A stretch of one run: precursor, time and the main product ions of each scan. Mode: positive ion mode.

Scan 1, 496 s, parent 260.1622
80.9494,9% 134.0573,6% 174.0554,7% 175.0625,23% 188.0675,26% 189.0837,11%
203.0871,5% 241.8663,9% 260.1638,100%

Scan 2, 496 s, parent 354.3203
75.0250,8% 107.0876,9% 113.0756,9% 117.0730,19% 125.1385,9% 139.1346,9%
147.0806,28% 254.8624,8% 294.2677,8% 295.2804,12% 313.2909,60% 314.2909,14%
327.3405,12% 331.3036,100% 332.3101,34% 349.3346,10% 352.1856,8% 352.3681,8%

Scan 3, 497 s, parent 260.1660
107.0598,7% 129.0544,7% 146.0565,6% 147.0650,7% 163.0677,8% 175.0766,6%
205.1063,7% 208.8773,7% 260.1631,100%

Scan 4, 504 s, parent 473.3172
98.9807,7% 109.1077,4% 132.0949,4% 147.1173,8% 165.0901,4% 173.0345,13%
235.1761,4% 249.0663,60% 250.0662,14% 305.1298,61% 306.1274,4% 361.1921,85%
362.1474,5% 362.1940,38% 417.2570,74% 418.2561,11% 471.3266,9% 473.3211,100%

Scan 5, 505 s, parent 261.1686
123.0440,25% 136.0986,19% 175.0640,100% 176.0532,21% 188.0761,26% 243.1044,25%
258.2733,13% 259.1060,21% 261.1651,20%

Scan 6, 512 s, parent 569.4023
97.1036,4% 115.0669,7% 117.0578,7% 117.0915,12% 132.0977,3% 135.1044,3%
155.1032,3% 157.1224,6% 275.1134,3% 282.2806,3% 369.3505,3% 511.3878,3%
548.8816,3% 566.0858,3% 566.3983,4% 567.3735,3% 567.5771,3% 569.4053,100%

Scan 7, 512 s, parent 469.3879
83.8882,3% 111.0458,2% 124.1249,2% 145.1017,3% 153.9073,3% 163.1441,2%
165.1282,2% 172.1130,2% 190.9029,4% 239.1480,2% 257.1207,2% 284.8129,3%
409.1830,3% 412.1588,2% 466.5344,12% 467.3587,3% 467.5329,7% 469.3872,100%

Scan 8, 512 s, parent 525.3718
81.0298,11% 98.9834,15% 108.9980,8% 131.0675,7% 175.1428,8% 177.0899,7%
190.8985,28% 358.0449,7% 466.3155,7% 491.4063,10% 494.5153,7% 496.8297,7%
507.2529,7% 522.6041,13% 523.1180,8% 523.2653,7% 523.3634,8% 525.3727,100%

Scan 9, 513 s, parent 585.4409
117.0546,51% 131.0698,59% 153.1078,69% 165.1684,76% 177.1203,67% 191.1301,53%
200.0814,51% 223.1405,61% 233.1728,65% 246.9173,78% 248.1513,49% 287.9410,59%
428.8361,69% 525.4178,65% 558.0155,80% 582.3759,59% 582.8655,100% 583.4134,78%

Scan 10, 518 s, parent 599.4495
75.0424,5% 99.0780,4% 115.1096,8% 117.0895,5% 137.1080,5% 151.1530,4%
165.0953,4% 173.1525,7% 175.1302,4% 177.1106,4% 190.1049,4% 190.9015,5%
191.1132,4% 215.1478,10% 238.1622,5% 243.1762,5% 251.1950,4% 599.4523,100%

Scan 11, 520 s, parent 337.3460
83.0843,26% 88.0768,11% 95.0864,19% 107.0832,9% 116.9946,13% 117.0939,8%
123.1122,9% 128.1065,10% 135.0816,12% 140.0841,13% 150.1328,14% 156.1384,9%
236.1349,7% 295.1184,9% 301.1435,9% 335.2172,9% 335.3356,9% 337.3488,100%

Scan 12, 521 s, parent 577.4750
115.0743,10% 122.0920,11% 189.1228,8% 208.1405,9% 235.1709,9% 236.0755,9%
247.0211,9% 277.2058,9% 308.7325,9% 331.2049,8% 339.3250,100% 341.3554,10%
383.3651,9% 441.3257,8% 485.1351,7% 561.5571,7% 575.3666,14% 575.4057,21%

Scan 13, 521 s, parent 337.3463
81.0720,11% 82.0721,17% 86.0577,12% 95.0888,15% 109.0991,11% 111.1149,21%
114.0939,16% 123.1175,11% 153.0679,12% 156.1460,10% 179.1749,9% 213.1980,10%
223.2067,10% 270.1494,10% 279.1110,11% 321.2849,10% 321.3088,10% 337.3481,100%

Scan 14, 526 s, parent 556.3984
81.0294,31% 89.0607,21% 101.0951,14% 117.0899,100% 124.0885,22% 157.1192,15%
165.0885,14% 175.1300,41% 186.1204,26% 215.1482,17% 221.1430,13% 233.1730,39%
234.1783,20% 277.2182,29% 552.8860,14% 553.3690,19% 553.8595,14% 554.4226,23%

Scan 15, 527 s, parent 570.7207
86.0591,8% 117.0915,8% 146.1160,8% 164.0916,7% 173.9008,11% 176.1302,8%
178.0978,7% 200.1164,7% 215.1329,7% 235.1617,7% 328.3297,7% 539.9000,7%
567.9093,16% 568.0284,8% 568.3985,9% 568.5726,8% 568.6448,8% 570.7173,100%

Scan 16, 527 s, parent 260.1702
140.9363,18% 144.0816,34% 146.0607,25% 175.0635,100% 176.1063,20% 188.0685,20%
247.1454,27%

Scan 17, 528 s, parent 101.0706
100.0774,22% 101.0714,100% 101.1060,5%

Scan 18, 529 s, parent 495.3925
97.1015,4% 98.9836,100% 103.0377,4% 123.1184,3% 135.1167,4% 184.8849,4%
267.1673,9% 268.1095,3% 268.1698,11% 284.8248,4% 385.6927,3% 386.2495,3%
435.3579,16% 436.3224,3% 439.2939,6% 457.3361,3% 465.4626,4% 493.4574,4%

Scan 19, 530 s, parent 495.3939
98.9840,100% 116.9959,3% 126.0532,3% 165.1151,3% 262.8268,3% 267.1739,32%
268.1672,7% 284.8167,7% 315.7601,3% 426.4602,4% 435.3619,28% 436.3124,3%
436.3671,8% 447.2783,2% 457.3432,9% 476.3470,3% 493.2299,5% 493.5668,3%

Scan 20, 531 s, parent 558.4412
81.0337,4% 98.9827,5% 101.0621,4% 117.0847,9% 123.0905,5% 124.0871,100%
126.0664,15% 157.1033,4% 175.1345,7% 186.1272,7% 187.1299,4% 215.1486,6%
233.1699,7% 273.1839,3% 467.7616,8% 499.3514,3% 515.2794,4% 555.4115,3%

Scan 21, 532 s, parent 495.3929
98.9840,100% 100.9878,3% 116.9916,6% 169.1924,2% 267.1736,25% 268.1747,3%
365.1799,2% 435.3585,25% 457.3437,18% 458.4313,2%

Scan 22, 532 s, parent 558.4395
98.9856,17% 99.0812,6% 117.0941,15% 122.0694,5% 124.0862,100% 125.0889,14%
175.1287,7% 175.1528,4% 186.1233,4% 195.1488,8% 214.1338,4% 295.1906,5%
332.2122,4% 342.7627,4% 435.3753,6% 496.7234,5% 551.8218,4% 556.4134,5%

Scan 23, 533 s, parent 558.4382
81.0325,2% 84.0403,3% 123.0883,4% 124.0869,100% 125.0705,6% 125.0872,9%
126.0673,13% 147.1106,2% 175.1263,3% 215.1460,3% 222.8898,3% 267.1725,2%
273.1830,4% 354.0581,2% 435.3651,4% 475.4114,2% 555.2982,3%

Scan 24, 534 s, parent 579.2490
81.0302,8% 85.0660,9% 98.9816,47% 105.0914,10% 147.0530,9% 149.0814,12%
255.1656,10% 255.7544,10% 273.1933,10% 283.2521,9% 298.9532,8% 309.1093,15%
562.4191,11% 575.4340,18% 575.9042,11% 576.3221,9% 577.3858,11% 579.2462,100%

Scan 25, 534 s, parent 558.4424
87.0431,3% 98.9846,6% 117.0887,3% 122.0725,3% 123.0472,3% 123.0921,4%
124.0868,100% 125.0842,18% 126.0671,20% 128.0548,3% 165.0920,4% 221.1632,3%
339.0378,3% 389.2463,2% 400.0911,3% 505.3756,4% 555.5027,3% 555.9190,3%

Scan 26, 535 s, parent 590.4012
81.0311,19% 173.1179,10% 175.1309,21% 186.1254,29% 198.9038,9% 273.1788,12%
310.3098,41% 322.2149,10% 325.2220,14% 400.2558,9% 420.0003,9% 425.2445,12%
551.2372,9% 559.2762,11% 587.4364,15% 588.4402,11% 588.5536,18% 590.4031,100%

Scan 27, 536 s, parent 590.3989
81.0314,12% 91.0820,13% 117.0907,15% 137.1039,20% 155.1081,14% 175.1338,11%
186.1232,11% 215.1445,10% 254.9857,12% 310.3112,34% 327.3352,16% 518.4318,10%
587.4090,12% 588.3395,10% 588.3992,20% 588.5524,13% 588.8600,11% 590.4025,100%

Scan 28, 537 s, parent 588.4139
81.0302,64% 87.0452,44% 117.0890,90% 175.1322,100% 186.1307,43% 195.0528,35%
233.1728,64% 244.1609,36% 286.8633,47% 310.3083,46% 311.2109,32% 429.2813,54%
458.3503,58% 496.8304,34% 565.3898,33% 585.0700,36% 585.4595,37% 586.0405,74%

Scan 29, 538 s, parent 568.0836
99.0791,19% 108.0828,11% 117.0904,100% 157.0621,12% 157.1060,12% 175.1319,17%
233.1694,30% 233.2112,15% 282.2865,17% 283.2806,14% 291.2001,17% 309.8115,17%
310.3116,40% 311.3117,16% 349.2464,18% 565.2758,11% 565.5656,36% 566.5621,27%

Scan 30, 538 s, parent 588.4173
99.0783,52% 117.0917,100% 138.0993,30% 170.1243,29% 175.1284,30% 177.1385,36%
186.1226,65% 215.1473,37% 233.1692,41% 267.2335,31% 310.3106,41% 313.7005,45%
495.4767,31% 558.0224,53% 566.2985,33% 585.4791,46% 586.0600,77% 586.4812,30%

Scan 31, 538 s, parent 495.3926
98.9834,100% 100.9895,4% 115.9627,3% 116.9908,9% 147.1254,4% 267.1691,17%
268.1736,3% 285.1856,2% 289.1180,2% 403.1720,2% 420.3570,2% 435.3583,14%
436.3271,6% 436.3665,4% 457.3370,12% 458.3474,3% 493.5414,4%

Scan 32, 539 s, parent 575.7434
81.0313,30% 108.0905,19% 117.0894,100% 153.1360,12% 175.1335,22% 186.1265,48%
215.1439,12% 221.1176,13% 233.1752,54% 243.2109,12% 251.1840,9% 261.2021,13%
279.2370,11% 291.2161,22% 477.0381,9% 572.4243,9% 573.3568,17% 573.3914,12%

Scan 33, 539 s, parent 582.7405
81.0308,24% 98.9835,70% 117.0905,100% 175.1335,15% 186.1257,38% 215.1382,23%
244.1685,18% 248.1661,18% 263.2401,19% 273.1867,30% 279.2329,29% 280.2668,19%
302.2019,25% 331.2174,17% 435.3584,20% 438.2899,16% 579.2502,29% 580.2513,43%

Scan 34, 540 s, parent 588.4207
81.0311,35% 117.0910,100% 130.0651,34% 153.0673,34% 154.1006,37% 175.1263,89%
186.1246,41% 209.1369,36% 244.1639,65% 248.1692,36% 267.1786,37% 310.3135,52%
311.2931,34% 544.5542,40% 574.3788,35% 585.0668,45% 585.3994,48% 586.0498,55%

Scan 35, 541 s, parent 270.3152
97.1040,5% 99.1167,7% 125.0716,6% 146.0720,7% 147.1146,7% 190.1173,5%
207.9474,6% 230.1406,6% 231.1460,7% 270.3168,100%

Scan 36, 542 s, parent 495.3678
98.9841,100% 116.9946,3% 267.1697,7% 307.1152,3% 435.3585,20% 436.3672,3%
453.3503,3% 457.3490,7% 493.2211,3% 493.5379,3%

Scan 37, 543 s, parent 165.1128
83.0604,11% 84.0427,17% 97.0762,7% 124.0865,100% 125.0705,17% 125.0947,19%
136.0926,10% 148.0853,22% 149.0708,9% 165.1101,69%

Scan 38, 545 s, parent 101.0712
100.0739,17% 100.9859,10% 101.0699,100%

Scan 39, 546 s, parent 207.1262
83.0607,25% 121.0729,7% 123.0823,6% 124.0899,14% 125.0886,7% 136.0984,5%
148.0853,29% 148.1150,7% 150.0663,25% 165.1137,58% 165.1609,4% 166.0951,27%
178.1343,7% 207.1234,100%

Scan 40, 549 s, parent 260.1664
90.9745,11% 147.0670,14% 148.0853,5% 175.0636,12% 188.0691,4% 195.7708,7%
201.1084,5% 218.1056,6% 218.1306,5% 241.2680,5% 260.1631,100%

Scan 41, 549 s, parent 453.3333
98.9830,19% 187.0358,61% 188.0409,4% 267.1747,5% 286.9889,4% 287.0907,6%
289.1851,5% 298.0112,4% 302.8267,7% 309.3283,5% 435.3450,4% 451.2335,6%
453.3318,100%

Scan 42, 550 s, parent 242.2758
114.1374,65% 119.0958,52% 121.0994,33% 137.0708,43% 148.0169,50% 155.1766,100%
186.2181,59% 193.9105,59% 236.8820,54%

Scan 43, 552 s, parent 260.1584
90.9750,30% 123.0521,21% 136.0851,18% 175.0609,100% 176.0664,15% 190.0789,14%
229.1435,18%

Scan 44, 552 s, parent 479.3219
98.9838,100% 99.0200,3% 100.9913,2% 116.9935,11% 167.0692,3% 184.8920,3%
190.9064,4% 267.1702,14% 268.1723,3% 335.0128,4% 391.1144,4% 435.3589,24%
436.3551,10% 437.3704,3% 440.8651,3% 477.1662,2% 477.3915,2% 479.3261,38%

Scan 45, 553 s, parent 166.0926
84.0435,10% 109.0385,2% 124.0594,2% 124.0868,100% 125.0881,3% 147.0881,2%
148.0898,6% 149.0885,3% 150.0667,4%

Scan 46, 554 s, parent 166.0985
83.0579,6% 84.0428,4% 107.0614,3% 123.0709,2% 123.0895,2% 124.0870,85%
125.0684,6% 125.0891,6% 146.0009,2% 148.0820,5% 149.0886,2% 150.0609,2%
166.0974,100%

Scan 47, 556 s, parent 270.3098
125.0883,51% 126.0697,72% 151.0592,45% 151.0979,49% 170.0959,64% 194.1022,43%
196.0905,34% 228.1069,43% 230.1456,47% 231.1101,38% 240.1695,100%

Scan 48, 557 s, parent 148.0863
81.0479,9% 87.0192,5% 105.0443,10% 107.0613,7% 109.0787,9% 123.9610,19%
148.0861,100%

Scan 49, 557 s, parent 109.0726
108.0540,5% 108.2600,12% 109.0753,100%

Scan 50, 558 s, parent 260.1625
80.0589,4% 90.9767,10% 144.1051,6% 158.9622,6% 165.0613,3% 175.0623,26%
176.0709,3% 176.1010,4% 202.1211,5% 219.1230,3% 220.8236,4% 230.2504,4%
258.2746,3% 260.1626,100%

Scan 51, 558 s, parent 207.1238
77.0072,8% 124.0876,27% 138.0672,5% 138.9769,6% 147.0939,12% 148.0882,18%
149.0563,8% 151.1403,4% 152.0800,4% 164.1180,5% 165.1114,72% 166.0985,18%
166.1168,17% 179.0725,6% 190.0958,5% 207.1218,100%

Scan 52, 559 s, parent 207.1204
124.0831,5% 125.0899,10% 140.0161,8% 148.0864,42% 149.0703,8% 150.0648,11%
151.0923,8% 165.1125,100% 166.0983,26% 179.0992,6% 190.1077,6% 191.0797,5%

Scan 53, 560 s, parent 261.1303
125.0779,6% 175.0662,23% 178.1054,7% 188.0690,7% 190.8929,6% 204.1139,7%
218.0965,8% 261.1320,100%

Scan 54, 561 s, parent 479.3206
80.9749,3% 85.0991,5% 89.0583,4% 98.9836,72% 116.9925,6% 124.9387,9%
143.0770,3% 211.0677,4% 212.0166,3% 229.0740,5% 253.2592,3% 267.1751,17%
269.1861,3% 311.1358,5% 402.8685,4% 407.3512,4% 435.3580,7% 479.3202,100%

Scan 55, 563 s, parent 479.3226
98.9831,100% 100.9880,5% 112.0482,4% 124.9355,16% 136.0668,5% 182.0271,4%
227.1753,5% 267.1710,28% 311.1281,5% 367.4348,4% 394.1143,4% 417.4236,5%
435.3208,5% 435.3656,20% 436.3430,8% 458.2877,5% 462.0826,4% 479.3256,96%

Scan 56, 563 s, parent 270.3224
84.8678,34% 149.0712,61% 210.9923,48% 230.1387,100% 251.2004,30%

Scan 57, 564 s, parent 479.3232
86.1012,5% 98.9828,38% 116.9947,4% 124.9371,4% 140.0678,4% 155.0149,4%
169.0372,5% 218.9032,4% 261.1793,5% 267.1718,11% 309.2105,4% 311.1386,21%
359.2101,5% 430.3667,4% 435.3560,7% 436.3589,6% 477.3092,7% 479.3244,100%

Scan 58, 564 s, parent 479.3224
98.8619,4% 98.9837,96% 116.9928,8% 124.9373,7% 133.0854,5% 177.1057,4%
253.2600,4% 267.1700,19% 308.1414,4% 309.1196,5% 311.1349,15% 352.7941,4%
386.7731,4% 403.7599,4% 435.3615,12% 436.3091,8% 461.4559,4% 479.3242,100%

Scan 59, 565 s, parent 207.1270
83.0618,8% 124.0855,26% 148.0878,32% 149.0919,5% 150.0632,6% 162.1033,3%
164.1157,4% 165.0823,4% 165.1136,55% 166.0998,15% 207.1234,100%

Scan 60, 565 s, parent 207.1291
83.0633,17% 124.0665,7% 124.0822,8% 148.0875,20% 148.1121,9% 149.0862,10%
150.0670,16% 164.0946,5% 165.1128,100% 166.0993,33% 178.0680,5% 190.0869,6%

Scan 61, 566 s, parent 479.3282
98.9835,87% 100.9854,4% 116.9909,4% 124.9362,8% 140.0668,4% 178.1204,5%
211.0216,4% 224.2068,4% 267.1751,15% 311.1347,14% 312.1366,3% 316.1605,4%
329.1576,5% 400.3194,4% 435.3623,8% 460.0896,5% 477.2745,5% 479.3254,100%

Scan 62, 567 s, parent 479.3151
98.9831,100% 100.9890,7% 116.9936,19% 124.9359,30% 157.1658,7% 169.0488,10%
170.9688,7% 254.2836,7% 267.1781,10% 308.9646,9% 311.1324,12% 355.1956,9%
398.2361,7% 435.3520,12% 436.3738,7% 437.3633,10% 438.9479,8% 477.2875,12%

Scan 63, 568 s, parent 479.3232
98.9839,39% 116.9960,7% 140.0695,3% 170.0464,3% 180.0916,3% 242.0944,5%
267.1749,9% 285.1795,2% 286.1886,3% 292.9822,3% 311.1414,4% 312.1448,3%
316.8527,4% 359.1938,2% 419.2342,2% 432.3537,2% 477.2646,3% 479.3242,100%

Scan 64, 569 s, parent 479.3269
98.9842,45% 123.0819,3% 124.9342,3% 126.9741,3% 149.0994,3% 158.9635,3%
209.0229,4% 216.9175,3% 267.1679,5% 311.0063,4% 311.1320,3% 337.9899,3%
435.3454,3% 435.3732,4% 470.7395,3% 477.2973,3% 477.4149,4% 479.3235,100%

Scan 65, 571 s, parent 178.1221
91.0526,21% 119.0510,13% 136.0841,6% 137.0921,14% 138.0699,5% 151.0963,8%
162.0891,4% 178.1240,100%

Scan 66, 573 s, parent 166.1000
84.0452,4% 108.9940,2% 124.0862,72% 125.0736,2% 125.0924,2% 126.0743,2%
148.0910,2% 149.0701,3% 166.0965,100%

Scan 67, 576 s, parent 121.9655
95.0567,23% 121.9659,100%

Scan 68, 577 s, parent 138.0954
80.9475,89% 94.8664,57% 97.0733,100% 98.0586,40% 121.0808,34% 126.1644,62%

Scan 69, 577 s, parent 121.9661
83.0612,97% 95.0584,94% 105.0666,58% 121.9661,100%

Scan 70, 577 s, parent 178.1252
91.0547,6% 98.0586,4% 119.0510,11% 124.0875,4% 135.0862,3% 136.1136,4%
147.0925,5% 150.1055,4% 160.1094,4% 178.1233,100%

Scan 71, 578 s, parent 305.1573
87.9744,8% 91.0547,20% 168.0303,8% 190.0213,6% 191.0257,6% 201.0518,6%
201.1152,5% 212.2269,15% 226.0239,6% 303.1458,6% 305.1575,100%

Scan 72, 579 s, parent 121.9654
121.9660,81% 122.0685,100% 122.0934,89%

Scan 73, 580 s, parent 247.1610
83.0604,4% 124.0866,100% 125.0847,3% 148.0858,2% 148.1126,4% 158.0281,3%
158.0800,3% 165.1115,4% 186.0370,3% 188.0791,3% 188.1012,2% 189.1163,11%
193.1531,4% 206.1369,4% 207.0737,3% 207.1284,5% 247.1644,11%

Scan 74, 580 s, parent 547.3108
184.8853,9% 187.9028,7% 208.8780,8% 211.0384,8% 212.0396,11% 216.9176,9%
225.9764,8% 226.9625,9% 282.2712,8% 292.9455,6% 348.9103,7% 479.3244,100%
480.3241,31% 544.3352,8% 545.3195,7% 545.3574,25% 545.3972,12% 547.3109,25%

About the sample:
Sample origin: Homo sapiens
Instrument: maXis impact HD
Sample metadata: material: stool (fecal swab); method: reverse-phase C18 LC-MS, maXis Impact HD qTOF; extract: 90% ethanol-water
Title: American Gut Phase 1 - Metabolomics
MassIVE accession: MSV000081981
